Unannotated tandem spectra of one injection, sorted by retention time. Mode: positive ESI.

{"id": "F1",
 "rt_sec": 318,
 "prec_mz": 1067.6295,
 "mz": [177.0531,343.1201,361.2859,362.2870,365.3226,379.2956,380.2449,380.2974,383.3278,418.2417,462.2621,574.2964,653.3051,675.2927],
 "i": [5,3,11,7,3,100,4,22,5,3,3,3,3,3]}

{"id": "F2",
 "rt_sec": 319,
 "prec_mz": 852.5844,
 "mz": [177.0543,229.1516,344.2526,345.2650,359.2325,361.2366,361.2831,362.2900,363.2881,365.3147,379.2299,379.2942,380.2957,381.3034],
 "i": [2,4,4,3,3,2,62,19,4,7,2,100,24,3]}

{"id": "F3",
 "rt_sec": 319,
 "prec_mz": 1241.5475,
 "mz": [207.0708,282.0681,300.0858,359.3186,361.2838,366.1347,379.2386,379.2920,380.2977,383.3259,403.0936,532.2165,654.3166,796.4186],
 "i": [7,6,5,5,9,7,7,100,30,16,6,5,5,5]}

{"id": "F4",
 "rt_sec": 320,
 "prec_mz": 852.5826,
 "mz": [177.0596,193.0859,291.1197,361.2208,361.2805,362.2824,363.2599,365.3166,379.2957,380.2954,381.3043,383.3304,419.1504,542.2936],
 "i": [5,5,4,4,54,15,5,9,100,23,5,7,5,4]}

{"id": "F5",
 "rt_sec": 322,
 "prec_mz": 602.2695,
 "mz": [111.0336,177.1318,219.1315,226.1104,243.1227,245.1096,255.1112,271.1396,285.1183,286.1305,299.1371,300.1369,303.1311,314.1015],
 "i": [7,8,7,6,6,6,12,8,24,8,100,32,8,10]}

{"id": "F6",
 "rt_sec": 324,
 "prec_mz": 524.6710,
 "mz": [106.0654,114.0369,122.0256,160.0420,191.0807,201.0654,259.0706,267.1523,293.1430,333.0895,334.0941,367.3011,381.1586,506.3338],
 "i": [23,18,7,100,8,14,14,7,6,45,8,8,11,11]}

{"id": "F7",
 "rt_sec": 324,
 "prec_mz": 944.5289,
 "mz": [141.0166,147.0629,159.0278,177.1651,217.1887,221.1892,229.1944,233.1891,405.3492,423.3635,424.3667,441.3714,442.3701,599.3894],
 "i": [19,16,18,17,12,15,13,11,19,100,31,88,38,20]}

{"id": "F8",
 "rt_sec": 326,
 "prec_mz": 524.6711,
 "mz": [106.0653,114.0388,122.0268,160.0439,191.0796,201.0666,208.1072,217.0598,259.0733,333.0888,334.0872,367.2972,488.3113,506.3247],
 "i": [25,16,12,100,19,8,12,8,11,33,12,9,8,8]}

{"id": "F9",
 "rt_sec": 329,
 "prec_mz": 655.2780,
 "mz": [85.0285,123.0429,153.1314,171.1138,173.1345,177.1203,183.1291,205.1668,238.0487,258.0978,303.2274,459.3482,653.3264,655.2698],
 "i": [6,5,6,5,5,7,6,9,6,6,5,7,9,100]}

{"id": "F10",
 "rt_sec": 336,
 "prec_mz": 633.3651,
 "mz": [151.0721,151.1462,161.1293,179.1428,185.1326,187.1093,187.1480,191.1065,255.2045,455.3108,457.3243,458.3350,459.3397,631.3485],
 "i": [17,8,8,9,9,10,11,20,12,16,100,21,20,11]}

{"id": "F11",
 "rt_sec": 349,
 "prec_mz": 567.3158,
 "mz": [130.0635,149.0568,151.0695,167.0702,171.0779,175.1447,198.0910,199.0884,200.1094,204.9612,226.0864,227.0854,254.0923,339.1678],
 "i": [7,17,7,21,6,8,75,18,6,8,100,19,8,9]}

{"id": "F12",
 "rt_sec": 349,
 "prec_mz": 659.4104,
 "mz": [77.0428,161.1243,161.1409,187.0779,191.0866,191.1259,246.0799,337.2338,365.3158,464.2770,483.3130,657.3201,657.3958,659.4131],
 "i": [6,7,6,5,5,6,5,5,5,5,7,6,9,100]}

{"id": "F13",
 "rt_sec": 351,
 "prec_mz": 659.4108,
 "mz": [119.0516,165.0887,171.0942,184.0714,187.0733,270.1538,293.2041,296.1304,407.2032,409.3441,411.3264,429.3335,615.2167,659.4172],
 "i": [7,10,7,8,17,7,7,8,7,8,9,7,8,100]}

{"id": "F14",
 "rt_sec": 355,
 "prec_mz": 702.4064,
 "mz": [199.1809,212.0732,229.1556,287.1743,288.1798,297.1639,315.1651,333.1797,334.1883,335.1811,343.1637,446.2612,474.2605,587.3351],
 "i": [3,3,9,13,3,5,5,100,13,4,4,9,7,5]}

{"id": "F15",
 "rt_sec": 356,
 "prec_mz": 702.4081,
 "mz": [86.0969,116.0733,158.1119,177.0515,229.1525,287.1799,315.1779,333.1786,334.1819,361.1772,446.2582,474.2568,475.2495,587.3410],
 "i": [6,13,5,5,16,12,5,100,29,6,5,8,6,5]}

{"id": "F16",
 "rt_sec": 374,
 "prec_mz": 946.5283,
 "mz": [229.1517,263.1373,412.2254,456.2485,462.2377,525.3077,541.3352,569.3303,577.2983,578.3049,603.3173,716.3961,831.4632,832.4704],
 "i": [61,100,49,35,63,56,50,86,79,49,36,86,61,54]}

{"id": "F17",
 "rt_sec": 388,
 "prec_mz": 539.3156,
 "mz": [86.0947,104.1065,146.9805,337.2745,347.2932,365.3043,439.2318,483.1437,483.2487,484.2512,502.3357,537.2954],
 "i": [3,71,10,7,3,2,2,2,100,9,2,3]}

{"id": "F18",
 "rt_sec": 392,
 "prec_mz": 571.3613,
 "mz": [110.0732,123.0415,151.0745,177.0912,184.0703,215.0665,216.0750,217.0855,218.0953,247.0976,248.0922,291.0785,496.3625,497.3639],
 "i": [7,9,9,9,27,11,15,100,10,41,9,23,19,7]}

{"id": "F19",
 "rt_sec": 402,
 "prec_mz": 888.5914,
 "mz": [104.0917,104.1063,105.1052,141.0210,184.0742,192.1168,224.1316,392.2781,395.2963,459.2513,460.2621,496.3252,518.3189,519.3221],
 "i": [9,11,9,5,7,6,6,5,6,21,5,5,100,33]}

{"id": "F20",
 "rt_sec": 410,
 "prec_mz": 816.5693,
 "mz": [86.0975,104.1063,177.0513,194.0814,485.2652,486.2630,487.2603,544.3392,545.3386,546.3464],
 "i": [3,29,2,2,47,6,4,100,34,4]}

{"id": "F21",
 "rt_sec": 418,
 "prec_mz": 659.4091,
 "mz": [109.1021,217.0315,279.2312,297.2413,329.2681,349.2333,465.3674,481.3645,483.3804,484.3818,485.3598,485.3769,655.3795,659.4137],
 "i": [5,6,22,10,5,8,6,11,100,29,7,7,9,54]}

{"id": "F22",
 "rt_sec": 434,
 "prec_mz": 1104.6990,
 "mz": [104.1106,129.1028,310.2953,314.1310,341.2988,411.3536,464.3107,482.3206,483.3200,484.3219,504.2930,505.3052,524.3600,594.8442],
 "i": [4,4,5,4,17,4,26,100,18,4,5,4,4,4]}

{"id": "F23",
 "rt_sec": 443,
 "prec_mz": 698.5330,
 "mz": [139.1086,296.1906,346.2249,346.2696,347.2189,347.2752,348.2201,348.2850,349.2172,375.1651,375.2076,375.2505,554.4424,696.4915],
 "i": [4,4,10,100,24,21,8,4,5,4,5,38,8,4]}

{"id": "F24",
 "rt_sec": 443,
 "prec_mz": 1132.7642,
 "mz": [104.1084,184.0812,375.2522,492.2877,524.3689,525.3723,526.3829,527.2950,546.2997,546.3489,547.3494,659.3893],
 "i": [6,6,10,5,100,26,23,6,6,17,8,6]}

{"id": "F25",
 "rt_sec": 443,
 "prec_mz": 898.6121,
 "mz": [104.1070,177.0406,487.2334,487.2824,524.3629,546.2430,546.3531,547.3500,548.3709,642.4324,715.2480],
 "i": [18,6,3,17,3,3,100,33,6,3,4]}

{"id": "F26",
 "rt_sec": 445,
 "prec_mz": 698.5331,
 "mz": [203.1590,244.1301,306.2780,346.2217,346.2705,347.2183,347.2756,348.2178,349.2301,371.1070,375.2449,421.1203,554.4339,647.3811],
 "i": [5,4,15,7,100,14,19,8,14,5,14,5,6,5]}

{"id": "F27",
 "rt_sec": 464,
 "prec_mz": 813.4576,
 "mz": [176.1518,203.9353,264.2420,337.2680,377.2673,378.2663,387.1642,388.1620,413.1796,443.2030,459.3473,461.2505,463.3144,663.3651],
 "i": [8,6,6,21,100,16,14,6,11,7,7,6,6,8]}

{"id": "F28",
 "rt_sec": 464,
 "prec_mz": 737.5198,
 "mz": [178.0479,245.2219,263.2325,336.1591,337.2717,377.2647,378.2667,379.2715,380.2766,381.2770,383.2444,409.2047,411.2069,734.5266],
 "i": [4,5,9,5,9,54,100,90,21,7,11,6,7,4]}

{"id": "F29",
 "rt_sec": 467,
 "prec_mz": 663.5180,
 "mz": [86.0870,177.1613,178.9942,184.0808,309.2351,377.1846,377.2086,377.2668,378.2691,379.2685,406.2728,518.3790,661.4597,661.9166],
 "i": [4,3,4,3,34,5,5,100,18,6,4,3,4,3]}

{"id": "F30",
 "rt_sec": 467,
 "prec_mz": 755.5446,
 "mz": [102.0939,121.0648,184.0731,277.0558,301.2139,360.1816,363.1256,377.2661,378.2692,401.1923,401.2671,402.2716,415.2920,464.1883],
 "i": [7,8,26,6,7,6,7,40,13,6,100,35,5,6]}

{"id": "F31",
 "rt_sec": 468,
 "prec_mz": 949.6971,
 "mz": [141.0179,151.1456,203.1784,245.2240,263.2360,264.2392,299.2726,337.2701,377.2588,383.3093,383.3652,384.3746,385.3687,401.3786],
 "i": [15,6,8,14,11,7,7,12,6,6,100,24,6,18]}

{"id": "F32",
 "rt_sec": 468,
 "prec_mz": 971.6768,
 "mz": [181.0079,199.0202,200.0277,337.2647,377.2666,378.2678,417.2885,441.3466,459.3748,460.3898,617.3985,618.4058,619.4182,871.5950],
 "i": [12,100,15,13,63,28,6,10,20,8,47,36,13,6]}

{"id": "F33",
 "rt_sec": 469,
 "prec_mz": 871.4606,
 "mz": [162.9054,164.8991,177.1209,269.2205,377.2655,378.2653,379.2719,509.3105,513.2693,514.2922,517.3148,518.3190],
 "i": [16,3,3,3,100,20,6,3,3,4,5,4]}

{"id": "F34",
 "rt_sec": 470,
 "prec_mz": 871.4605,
 "mz": [162.9055,245.0795,251.7705,261.0858,377.1794,377.2679,378.2007,378.2654,379.2253,379.2710,472.2152,485.0486,517.1845,519.2894],
 "i": [14,4,4,4,4,100,4,24,4,6,4,4,4,4]}

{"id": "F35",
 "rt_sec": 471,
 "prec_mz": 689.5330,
 "mz": [331.2257,332.2274,335.2539,336.2590,377.1338,377.2663,378.2672,379.2764],
 "i": [6,4,23,6,2,100,20,3]}

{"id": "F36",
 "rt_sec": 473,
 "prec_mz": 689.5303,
 "mz": [248.1629,331.2246,332.2307,333.2421,335.1503,335.2534,336.2541,348.2891,377.1466,377.2019,377.2654,378.2688,379.2694,638.3236],
 "i": [3,8,3,3,3,25,5,4,4,4,100,16,6,3]}

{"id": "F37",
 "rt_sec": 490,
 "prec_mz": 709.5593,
 "mz": [147.0669,147.1013,319.2231,349.2203,351.2079,353.2646,354.2680,355.2625,377.2648,379.2822,380.2855,381.2771,411.2515,692.3069],
 "i": [2,2,3,3,5,98,28,3,10,100,24,5,3,2]}

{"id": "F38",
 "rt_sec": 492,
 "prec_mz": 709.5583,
 "mz": [350.2092,351.2182,353.1954,353.2661,354.2650,355.2701,379.2812,380.2838],
 "i": [2,2,3,100,18,4,64,12]}

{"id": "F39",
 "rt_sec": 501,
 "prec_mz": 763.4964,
 "mz": [91.0549,101.0962,129.0860,147.1035,184.0717,349.3152,379.2851,405.2581,620.4463,666.4439,667.4435,720.4797,761.4786,763.4989],
 "i": [5,5,7,5,5,6,5,6,5,5,6,6,5,100]}

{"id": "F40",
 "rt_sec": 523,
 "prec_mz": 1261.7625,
 "mz": [204.0858,276.1118,366.1391,367.1346,368.1584,749.2611,1220.5823],
 "i": [29,5,100,11,6,6,7]}

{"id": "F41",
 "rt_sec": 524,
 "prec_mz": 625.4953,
 "mz": [83.0889,162.9986,279.2322,393.9584,415.9750,477.9864,540.0015,541.9360,558.0120,559.0195,621.9484,622.0347,623.0267,623.4356],
 "i": [7,5,8,8,9,11,16,5,7,8,12,100,54,7]}

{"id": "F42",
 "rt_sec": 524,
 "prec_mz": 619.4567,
 "mz": [135.0047,184.8869,317.9554,353.9589,373.9659,393.9819,413.9745,455.9837,464.3482,475.9904,477.9941,540.0009,557.9711,558.0278],
 "i": [19,27,22,19,27,26,36,43,20,33,89,100,21,33]}

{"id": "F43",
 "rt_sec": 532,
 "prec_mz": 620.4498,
 "mz": [245.9303,247.9392,319.2146,331.9501,352.9345,393.9786,413.9886,415.9680,455.9626,475.9935,477.9886,540.0065,541.0187,558.0183],
 "i": [14,11,11,25,14,14,19,25,16,22,61,100,18,66]}

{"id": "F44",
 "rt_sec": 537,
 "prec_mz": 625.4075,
 "mz": [135.1100,309.9464,331.9488,393.9706,416.9806,449.3679,475.9896,476.9998,540.0039,541.0013,559.0100,622.0306,623.0314,625.4011],
 "i": [6,8,12,8,6,13,7,6,16,10,7,100,57,8]}

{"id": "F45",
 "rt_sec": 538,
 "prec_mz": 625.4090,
 "mz": [113.0248,155.0188,165.0852,183.1408,245.9330,285.8208,393.9808,455.9829,477.9992,540.0057,541.0159,558.0298,622.0276,623.0302],
 "i": [4,4,4,4,4,4,7,7,6,14,5,7,100,30]}

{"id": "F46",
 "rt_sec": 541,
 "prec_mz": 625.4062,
 "mz": [125.9866,204.9722,289.9389,290.9321,351.9579,393.9674,475.9928,477.9962,478.9918,540.0151,541.0201,621.9565,622.0311,623.0359],
 "i": [7,6,8,6,6,8,8,10,6,24,13,6,100,49]}

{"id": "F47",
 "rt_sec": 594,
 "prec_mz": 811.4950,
 "mz": [113.0389,145.0293,145.0996,175.1313,177.0527,178.0566,219.9090,251.0944,251.1883,252.0857,255.1601,311.0912],
 "i": [8,14,6,6,100,17,6,6,5,6,9,10]}

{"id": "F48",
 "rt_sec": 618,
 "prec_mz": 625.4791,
 "mz": [393.9639,455.9779,457.9796,475.9939,477.9903,478.9818,539.9543,539.9990,541.0020,558.0009,621.9457,622.0305,623.0295,625.4758],
 "i": [6,5,4,4,11,6,5,13,6,6,5,100,35,4]}

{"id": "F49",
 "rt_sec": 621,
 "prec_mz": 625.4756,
 "mz": [289.9414,333.9603,393.9731,414.9655,415.9703,416.9636,475.9642,477.9903,539.6427,540.0022,541.0114,622.0295,623.0356,625.4741],
 "i": [5,4,7,5,5,4,4,7,5,14,7,100,33,4]}

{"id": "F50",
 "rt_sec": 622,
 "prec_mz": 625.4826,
 "mz": [204.9754,247.9260,292.9329,309.9554,331.9489,333.9435,393.9581,476.0052,477.9889,539.9951,541.0094,557.9944,622.0257,623.0313],
 "i": [5,5,5,5,7,8,9,5,11,17,6,8,100,44]}

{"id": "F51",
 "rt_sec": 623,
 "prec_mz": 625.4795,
 "mz": [173.9551,349.9622,394.9150,395.9734,413.9639,415.9634,455.9055,476.0000,477.9880,540.0200,542.0023,557.9963,622.0290,623.0340],
 "i": [5,8,5,6,6,5,5,7,14,12,6,7,100,34]}

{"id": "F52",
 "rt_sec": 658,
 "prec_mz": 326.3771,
 "mz": [184.2033,186.2211,187.2268,326.3740],
 "i": [8,100,14,59]}

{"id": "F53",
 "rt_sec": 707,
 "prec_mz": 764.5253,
 "mz": [101.0522,101.0718,115.0785,157.1258,175.1406,186.1255,274.9015,467.3243,503.3185,508.9815,640.4979],
 "i": [16,100,6,10,7,11,5,5,5,5,6]}

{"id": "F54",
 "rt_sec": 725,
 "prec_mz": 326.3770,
 "mz": [116.8497,117.9846,184.2045,186.1919,186.2201,187.2322,188.2189,326.3740],
 "i": [2,2,11,6,93,12,2,100]}

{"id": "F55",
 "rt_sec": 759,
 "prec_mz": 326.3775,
 "mz": [184.2058,185.2161,186.1533,186.2196,187.2229,326.3748],
 "i": [9,4,4,77,15,100]}

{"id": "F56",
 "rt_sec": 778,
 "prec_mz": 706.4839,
 "mz": [186.1245,233.1724,244.1640,247.8284,273.1841,380.2439,409.2635,438.2830,447.2921,467.3087,496.3290,505.3357,679.4513,706.4825],
 "i": [18,13,16,10,21,16,15,13,19,21,10,14,13,100]}

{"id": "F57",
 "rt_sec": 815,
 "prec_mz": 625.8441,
 "mz": [157.1324,207.1022,217.0783,245.0760,246.1197,477.9870,503.3821,558.6748,621.9126,621.9714,622.0327,623.0311,623.9883,624.0384],
 "i": [4,3,9,5,4,7,3,3,3,5,39,100,5,29]}

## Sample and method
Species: Mus musculus
Mass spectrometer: maXis
Preparation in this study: Fecal extracts analysed by LC-MS/MS on a maXis qTOF instrument; solvent blanks were run between samples.
Study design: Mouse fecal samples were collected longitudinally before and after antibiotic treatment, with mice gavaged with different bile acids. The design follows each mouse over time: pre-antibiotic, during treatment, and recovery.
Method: maXis qTOF, LC-MS/MS
Treatment: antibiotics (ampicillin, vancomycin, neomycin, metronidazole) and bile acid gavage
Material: feces
Time: week 2, t=0
Project: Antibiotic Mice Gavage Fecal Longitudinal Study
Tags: Bile Acids, Gavage Mice, Fecal Longitudinal
